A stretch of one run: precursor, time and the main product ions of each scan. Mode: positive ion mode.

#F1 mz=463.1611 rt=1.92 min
72.9639 (5), 75.9569 (5), 84.9528 (6), 116.0684 (6), 122.1231 (5), 136.0617 (100), 179.0701 (7), 180.0739 (8), 233.8743 (6), 268.1038 (86), 282.1339 (12), 283.1369 (15), 369.8147 (5), 391.0548 (5), 443.0991 (5), 460.8296 (5)

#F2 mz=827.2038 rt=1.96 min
223.0269 (35), 235.0280 (10), 241.0385 (9), 253.0373 (12), 268.7928 (6), 273.0281 (7), 277.0379 (10), 283.0485 (50), 295.0489 (12), 319.0498 (30), 325.0576 (8), 337.0593 (18), 379.0712 (15), 397.0804 (51), 415.0908 (53), 433.1027 (53), 451.0677 (100), 469.0766 (16), 487.1129 (8), 593.1486 (10), 611.1609 (13), 772.6004 (5)

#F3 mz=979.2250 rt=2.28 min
90.9324 (5), 205.8908 (6), 273.0288 (6), 275.0235 (10), 293.0345 (8), 315.0393 (7), 335.0443 (12), 359.0651 (22), 378.6814 (5), 391.9964 (6), 395.0645 (13), 413.0750 (28), 431.0886 (31), 569.0823 (12), 587.0906 (26), 605.1025 (100), 638.5789 (6)

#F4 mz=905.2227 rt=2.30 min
78.1113 (5), 211.9073 (6), 359.0655 (16), 395.0672 (8), 413.0751 (17), 431.0868 (28), 433.1971 (6), 531.1022 (100), 554.7811 (6), 745.9301 (11), 833.9953 (7)

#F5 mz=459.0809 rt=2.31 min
167.0565 (14), 225.0442 (16), 233.0112 (24), 239.0231 (27), 239.0956 (15), 251.0222 (39), 257.0338 (30), 269.0333 (58), 273.0281 (57), 275.0205 (27), 287.0449 (11), 291.0390 (16), 293.0352 (20), 299.0462 (27), 311.0447 (13), 341.0548 (25), 359.0649 (100), 377.0567 (11), 395.0643 (27), 413.0742 (37), 431.0844 (35), 459.0803 (23)

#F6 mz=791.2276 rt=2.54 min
87.8854 (6), 223.0274 (11), 235.0275 (17), 241.0375 (7), 253.0381 (14), 271.0496 (6), 273.0284 (17), 283.0494 (11), 291.0373 (8), 295.0497 (12), 325.0607 (9), 337.0591 (12), 351.0721 (8), 379.0704 (7), 397.0795 (72), 415.0912 (100), 487.1154 (7), 503.1251 (8), 575.1415 (8), 593.1553 (15), 611.1671 (9), 747.1624 (7)

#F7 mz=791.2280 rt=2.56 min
88.8611 (4), 121.0222 (4), 223.0272 (9), 225.0437 (5), 235.0279 (16), 253.0377 (16), 273.0285 (10), 277.0376 (5), 283.0479 (15), 295.0491 (12), 337.0602 (10), 343.0710 (6), 351.0755 (7), 379.0713 (9), 397.0794 (57), 415.0914 (100), 433.1019 (13), 433.3782 (5), 516.1694 (6), 593.1557 (13), 611.1628 (7), 745.9250 (8)

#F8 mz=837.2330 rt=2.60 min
100.9043 (4), 223.0284 (20), 235.0281 (9), 241.0379 (12), 253.0384 (14), 273.0277 (8), 277.0372 (8), 283.0484 (41), 295.0498 (6), 319.0481 (22), 337.0586 (16), 351.0733 (5), 355.0697 (5), 379.0696 (9), 397.0810 (43), 415.0901 (41), 433.1012 (24), 461.0962 (100), 555.5410 (4), 593.1517 (8), 611.1618 (6), 708.4878 (4)

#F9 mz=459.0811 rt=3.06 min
91.0576 (8), 109.9129 (5), 167.0558 (9), 197.0709 (5), 219.0172 (9), 225.0416 (8), 233.0125 (23), 239.0945 (9), 247.0123 (7), 251.0224 (63), 265.0230 (7), 269.0338 (28), 271.1643 (6), 273.0280 (100), 291.0377 (21), 299.0620 (7), 337.3619 (10), 377.0591 (6), 395.0635 (13), 413.0752 (22), 431.0849 (8)

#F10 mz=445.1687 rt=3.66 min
86.0525 (5), 183.0072 (4), 203.0525 (54), 205.0826 (8), 233.0780 (10), 245.1798 (5), 265.1047 (63), 283.1516 (8), 310.2096 (5), 311.1019 (5), 337.3058 (8), 337.3417 (9), 337.4175 (5), 379.8640 (5), 409.2268 (5), 413.1404 (10), 445.1654 (100)

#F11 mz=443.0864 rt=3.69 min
199.0272 (10), 219.0176 (12), 223.0275 (52), 235.0274 (90), 237.0285 (8), 241.0382 (37), 249.0428 (12), 253.0382 (80), 267.0535 (8), 271.0487 (29), 273.0280 (49), 277.0387 (43), 283.0485 (43), 319.0488 (26), 325.0595 (27), 337.0598 (12), 343.0700 (100), 351.0768 (16), 379.0687 (30), 397.0797 (57), 415.0899 (41), 443.0855 (23)

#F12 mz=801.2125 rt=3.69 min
162.8203 (8), 192.8952 (6), 223.0278 (8), 235.0280 (20), 253.0395 (24), 273.0282 (11), 277.0384 (11), 283.0502 (10), 319.0498 (14), 325.0597 (10), 343.0701 (39), 351.0759 (7), 379.0693 (20), 397.0804 (100), 415.0905 (57), 443.0861 (99), 462.5128 (7), 469.1016 (8), 484.1725 (7), 575.1465 (16), 593.1511 (12), 730.4298 (7)

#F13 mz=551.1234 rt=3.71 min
145.0283 (2), 163.0388 (100), 164.0421 (4), 374.0753 (13), 387.0589 (2), 393.0486 (4), 405.0696 (4), 411.0591 (10), 429.0700 (10)

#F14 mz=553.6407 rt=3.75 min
85.0289 (4), 97.0288 (4), 115.0389 (4), 133.0493 (4), 145.0283 (3), 145.0492 (2), 163.0388 (100), 164.0423 (12), 195.0782 (2), 235.0276 (2), 253.0377 (2), 270.1118 (8), 319.0493 (4), 343.0690 (4), 374.0751 (3), 376.0917 (4), 379.0701 (2), 397.0787 (9), 398.0836 (3), 415.0912 (10)

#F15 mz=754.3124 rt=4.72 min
123.1169 (5), 149.0596 (2), 159.0440 (100), 161.0602 (2), 169.1221 (5), 177.0545 (16), 187.1329 (4), 327.1435 (15), 345.1538 (3), 397.1464 (9), 398.1502 (10), 503.1891 (2)

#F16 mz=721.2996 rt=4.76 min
105.0701 (4), 121.1017 (7), 139.1111 (2), 149.0596 (3), 151.0751 (4), 159.0439 (100), 160.0473 (59), 161.0487 (14), 161.0601 (84), 162.0517 (6), 162.0635 (7), 167.1065 (10), 168.1098 (4), 177.0546 (6), 178.0576 (4), 179.0703 (45), 180.0736 (5)

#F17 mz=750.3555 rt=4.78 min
121.1013 (5), 151.0754 (8), 159.0440 (48), 161.0596 (100), 167.1064 (8), 177.0547 (4), 179.0702 (64)

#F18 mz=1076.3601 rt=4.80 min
147.0440 (4), 151.0753 (9), 159.0440 (20), 161.0596 (100), 177.0545 (4), 179.0701 (80), 197.0808 (3), 323.0895 (15), 341.1247 (3)

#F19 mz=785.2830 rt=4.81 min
161.0607 (3), 185.0425 (3), 189.0902 (2), 199.0211 (15), 199.0376 (3), 207.0991 (17), 217.0472 (13), 231.0489 (3), 365.1204 (100), 379.0996 (17), 383.1480 (6), 397.1461 (23), 401.1613 (2), 429.1729 (60), 541.1689 (9), 545.2013 (4), 559.1766 (7), 563.2092 (7), 605.2246 (4), 623.2328 (3), 721.2299 (25), 785.2831 (24)

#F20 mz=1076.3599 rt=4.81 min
151.0747 (8), 159.0439 (25), 161.0595 (100), 177.0546 (5), 179.0700 (79), 197.0811 (3), 341.1218 (3)

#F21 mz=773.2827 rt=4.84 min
181.0103 (4), 199.0359 (3), 209.1147 (14), 217.0473 (7), 367.1359 (28), 379.1000 (9), 385.1476 (9), 399.1624 (10), 417.1727 (100), 565.2256 (7), 593.2198 (9), 611.2293 (7), 723.2463 (4), 773.2830 (27)

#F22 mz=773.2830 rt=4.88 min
181.0109 (2), 199.0379 (2), 209.1146 (12), 217.0474 (4), 367.1362 (19), 379.0983 (9), 385.1483 (8), 399.1612 (9), 403.1710 (2), 415.1566 (3), 417.1728 (100), 426.1551 (3), 427.1576 (5), 561.1942 (3), 565.2216 (6), 593.2188 (8), 611.2305 (8), 723.2419 (3), 773.2843 (31)

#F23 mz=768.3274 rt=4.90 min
123.1167 (4), 149.0594 (2), 159.0440 (100), 161.0599 (3), 169.1222 (5), 177.0545 (10), 179.0703 (2), 187.1325 (4), 327.1432 (11)

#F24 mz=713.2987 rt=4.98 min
203.0525 (16), 367.1358 (36), 369.1518 (100), 713.2977 (14)

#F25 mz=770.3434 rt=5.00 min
151.0755 (6), 159.0438 (10), 160.0482 (4), 161.0596 (100), 163.0391 (3), 169.1234 (2), 179.0701 (64), 187.1333 (3), 327.1440 (5), 341.1240 (3), 349.1302 (2)

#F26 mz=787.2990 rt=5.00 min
151.0002 (2), 181.0104 (11), 199.0365 (4), 209.1147 (22), 217.0469 (17), 253.1033 (4), 349.1256 (4), 367.1359 (100), 379.0997 (27), 385.1611 (5), 399.1621 (30), 403.1716 (4), 431.1884 (78), 543.1830 (9), 561.1943 (7), 565.2252 (14), 593.2214 (2), 607.2372 (7), 625.2477 (7), 723.2455 (25), 755.2710 (4), 787.2977 (31)

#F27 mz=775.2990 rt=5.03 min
201.0523 (10), 203.0525 (16), 209.1143 (8), 219.0636 (3), 363.1044 (7), 367.1362 (17), 381.1154 (45), 385.1470 (6), 399.1605 (5), 417.1727 (100), 775.2984 (13)

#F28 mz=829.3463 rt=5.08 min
83.9351 (5), 128.1567 (5), 157.0319 (6), 159.0439 (10), 163.0392 (8), 211.1831 (6), 347.0236 (7), 483.1837 (12), 649.2727 (7), 663.2476 (13), 672.6818 (7), 829.3442 (100)

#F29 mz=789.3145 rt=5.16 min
181.0107 (8), 201.0519 (11), 203.0525 (19), 209.1148 (15), 219.0632 (3), 253.1040 (3), 363.1051 (7), 367.1359 (73), 381.1151 (61), 399.1624 (16), 431.1885 (100), 725.2625 (7), 789.3137 (16)

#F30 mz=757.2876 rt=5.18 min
161.0597 (3), 179.0701 (3), 201.0522 (10), 203.0523 (18), 209.1143 (4), 219.0626 (4), 363.1038 (7), 367.1355 (12), 381.1152 (52), 399.1622 (100), 757.2882 (12)

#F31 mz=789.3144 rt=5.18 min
151.0006 (4), 181.0106 (8), 201.0517 (13), 203.0522 (18), 209.1146 (13), 212.7552 (3), 219.0627 (5), 336.8475 (3), 363.1034 (8), 367.1361 (69), 381.1152 (66), 393.1104 (2), 399.1628 (14), 431.1884 (100), 725.2684 (5), 789.3104 (13)

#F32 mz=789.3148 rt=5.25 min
201.0520 (8), 203.0523 (11), 209.1142 (4), 363.1041 (4), 381.1149 (32), 399.1621 (19), 413.1776 (13), 431.1885 (100), 789.3119 (11)

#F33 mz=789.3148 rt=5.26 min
163.0390 (6), 199.0525 (3), 201.0526 (9), 203.0530 (9), 209.1152 (4), 244.1328 (3), 344.6814 (3), 363.1019 (5), 381.1159 (36), 399.1635 (19), 413.1770 (15), 431.1884 (100), 789.3134 (11)

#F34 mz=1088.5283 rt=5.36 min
159.0447 (4), 163.0395 (8), 298.2382 (13), 316.2478 (31), 344.2448 (19), 362.2534 (100), 421.2202 (7), 651.1345 (4), 747.2367 (5)

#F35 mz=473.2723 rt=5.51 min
229.0322 (4), 229.0685 (2), 245.0622 (2), 311.2188 (13), 341.1566 (4), 345.0781 (4), 361.0736 (71), 363.0900 (4), 413.1786 (2), 473.2716 (100)

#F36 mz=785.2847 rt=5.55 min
309.1306 (12), 429.1729 (100), 605.2222 (5), 623.2311 (2), 785.2827 (13)

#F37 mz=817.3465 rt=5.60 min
147.0444 (5), 163.0389 (20), 163.0509 (4), 201.0511 (3), 203.0525 (9), 209.1155 (6), 226.0322 (3), 233.0117 (5), 325.0926 (4), 329.1014 (4), 381.1160 (23), 399.1103 (4), 441.2076 (8), 459.2195 (100), 459.2834 (5), 817.3445 (9)

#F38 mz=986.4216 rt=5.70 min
121.1016 (3), 149.0597 (4), 159.0440 (100), 167.1067 (5), 177.0547 (12), 179.0703 (10), 197.0804 (6), 239.0914 (2), 327.1588 (2)

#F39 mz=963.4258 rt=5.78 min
159.0440 (100), 160.0474 (46), 161.0488 (7), 161.0594 (43), 162.0630 (19), 163.0649 (4), 177.0543 (5), 179.0702 (33), 180.0735 (15), 197.0806 (6), 198.0844 (4), 329.1742 (30), 330.1776 (30), 331.1801 (13), 332.1832 (4), 403.1431 (7), 421.1519 (4), 445.1542 (6), 463.1633 (13), 625.2166 (32), 626.2206 (22), 627.2211 (5)

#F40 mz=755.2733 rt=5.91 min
58.9125 (3), 124.0796 (3), 131.8541 (3), 138.0146 (3), 201.0523 (17), 203.0528 (36), 219.0626 (5), 251.1259 (8), 363.1066 (12), 364.8029 (4), 364.8799 (3), 381.1157 (100), 387.2205 (4), 397.1464 (54), 420.9279 (3), 507.9110 (4), 755.2669 (8)

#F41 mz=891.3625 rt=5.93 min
185.0435 (2), 188.7791 (2), 203.0523 (12), 217.0482 (4), 259.9314 (2), 281.0997 (2), 369.1516 (85), 379.0988 (4), 407.3087 (2), 535.2516 (100), 545.2009 (4), 577.3220 (2), 601.4769 (2), 711.3002 (6), 728.7826 (2), 747.0927 (3), 891.3633 (37)

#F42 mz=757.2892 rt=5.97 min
97.9078 (5), 184.0734 (100), 185.0765 (10), 203.0523 (13), 367.1356 (24), 380.3431 (6), 381.1160 (34), 393.0990 (8), 399.1630 (18), 561.9296 (6), 579.2241 (43), 747.0557 (7), 757.2861 (25)

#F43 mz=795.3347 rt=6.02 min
65.0035 (5), 161.0603 (7), 308.0745 (5), 331.1427 (23), 349.1530 (100), 367.1674 (9), 373.1524 (34), 391.1637 (55), 417.1408 (11), 433.1751 (12), 439.1941 (45), 747.0885 (7)

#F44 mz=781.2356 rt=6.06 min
129.0543 (9), 137.0592 (8), 147.0442 (6), 159.0440 (100), 163.0389 (81), 165.0546 (13), 181.0489 (5), 184.0733 (53), 185.0768 (4), 284.2027 (4), 293.0802 (9), 295.0965 (15), 305.1022 (9), 311.0909 (58), 325.0915 (27), 457.1464 (7), 496.2331 (6), 627.8477 (6), 635.1775 (19)

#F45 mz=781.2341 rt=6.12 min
129.0540 (3), 137.0594 (3), 159.0440 (100), 163.0389 (33), 165.0538 (5), 184.0734 (28), 185.0763 (4), 193.9642 (2), 293.0807 (10), 295.0966 (21), 305.1039 (5), 311.0911 (33), 325.0923 (10), 404.8938 (3), 486.3846 (3), 595.5479 (3), 635.1782 (9), 745.7674 (4), 747.3890 (3)

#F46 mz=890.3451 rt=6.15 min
71.0497 (3), 73.0766 (2), 85.0290 (4), 85.8951 (2), 149.0958 (8), 159.0439 (100), 161.0595 (27), 163.0390 (22), 169.1423 (2), 179.0706 (10), 226.8078 (3), 227.2692 (3), 311.0922 (8), 317.2103 (14), 325.0914 (8), 329.1013 (46), 401.0177 (3), 475.1619 (4), 635.1749 (9), 807.0198 (3)

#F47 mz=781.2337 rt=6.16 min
71.0498 (5), 85.0289 (5), 95.0579 (2), 129.0546 (2), 137.0595 (3), 159.0441 (100), 163.0388 (21), 165.0553 (4), 184.0734 (18), 185.0770 (3), 295.0990 (3), 311.0916 (12), 325.0918 (5), 371.2375 (3), 714.1024 (3)

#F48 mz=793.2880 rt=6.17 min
90.0229 (3), 103.0088 (3), 159.0439 (5), 163.0388 (29), 181.0501 (5), 229.2118 (3), 243.0517 (3), 303.9972 (4), 305.1276 (8), 323.1388 (100), 323.1739 (7), 325.0923 (17), 437.1785 (70), 537.2831 (4), 647.2209 (15), 708.2510 (4), 793.2866 (10)

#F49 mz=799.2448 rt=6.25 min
71.0497 (3), 85.0289 (4), 159.0440 (100), 163.0389 (14), 305.1021 (10), 311.0911 (3), 325.0913 (3), 329.1021 (18), 635.1705 (2)

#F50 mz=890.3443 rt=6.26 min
159.0440 (100), 163.0390 (18), 311.0905 (6), 325.0918 (5), 329.1020 (22), 460.3423 (3), 541.0776 (3), 612.9601 (3), 635.1740 (10), 781.2307 (3)

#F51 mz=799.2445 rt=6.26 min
71.0500 (3), 85.0292 (4), 159.0439 (100), 163.0386 (20), 175.0388 (3), 305.1019 (10), 311.0925 (4), 325.0930 (3), 329.1017 (18)

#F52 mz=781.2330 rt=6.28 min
159.0440 (100), 163.0390 (11), 184.0732 (9), 305.1025 (8), 311.0914 (12), 325.0925 (3), 635.1777 (7)

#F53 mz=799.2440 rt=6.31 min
85.0290 (4), 159.0439 (100), 163.0389 (21), 248.0701 (3), 305.1012 (20), 311.0922 (12), 329.1066 (4), 332.8781 (3), 507.9220 (3), 635.1774 (6), 652.6823 (3)

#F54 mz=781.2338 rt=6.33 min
159.0440 (100), 163.0390 (15), 184.0734 (11), 293.0804 (4), 295.0958 (5), 311.0913 (16), 325.0923 (4), 635.1760 (8)

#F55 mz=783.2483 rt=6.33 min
129.0548 (6), 159.0441 (53), 160.0473 (21), 163.0390 (90), 181.0500 (5), 184.0733 (74), 185.0771 (6), 272.8140 (3), 295.0965 (13), 307.0805 (4), 312.0947 (6), 313.1069 (100), 321.0768 (14), 324.0136 (3), 325.0912 (37), 459.1682 (6), 559.1594 (3)

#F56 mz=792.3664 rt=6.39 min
123.1175 (4), 151.0756 (7), 161.0597 (100), 179.0703 (47), 237.1128 (5), 297.1353 (4), 325.1277 (11), 381.1934 (3), 399.2014 (18), 630.2031 (2)

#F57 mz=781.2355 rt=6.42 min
129.0546 (9), 137.0592 (14), 147.0438 (6), 159.0440 (100), 163.0388 (95), 165.0542 (17), 181.0496 (8), 184.0732 (100), 185.0760 (14), 216.1838 (4), 224.2632 (4), 293.0814 (17), 295.0966 (45), 307.0824 (5), 311.0913 (68), 325.0915 (31), 487.4258 (6), 635.1778 (18), 750.9855 (6), 777.4075 (6), 781.2341 (12)

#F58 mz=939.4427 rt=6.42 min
115.0770 (5), 120.8816 (5), 181.0246 (4), 231.2601 (5), 519.2925 (5), 660.8258 (6), 875.4424 (100), 878.8552 (5), 939.4332 (37)

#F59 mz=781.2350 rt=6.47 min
121.1515 (2), 159.0440 (100), 163.0388 (21), 184.0733 (76), 185.0761 (9), 233.0793 (3), 295.0955 (5), 305.1011 (5), 311.0905 (18), 325.0895 (3), 327.8940 (3), 393.1680 (3), 501.8569 (4), 635.1751 (9), 686.1804 (4), 718.7110 (5), 746.8257 (4)

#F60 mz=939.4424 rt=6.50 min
65.9132 (5), 78.1104 (5), 84.0021 (4), 579.1423 (6), 875.4445 (100), 939.4367 (37)

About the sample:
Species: Rotheca myricoides
Mass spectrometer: Orbitrap Fusion
Material: leaf
Setting: botanical garden, adult live plants
Dataset: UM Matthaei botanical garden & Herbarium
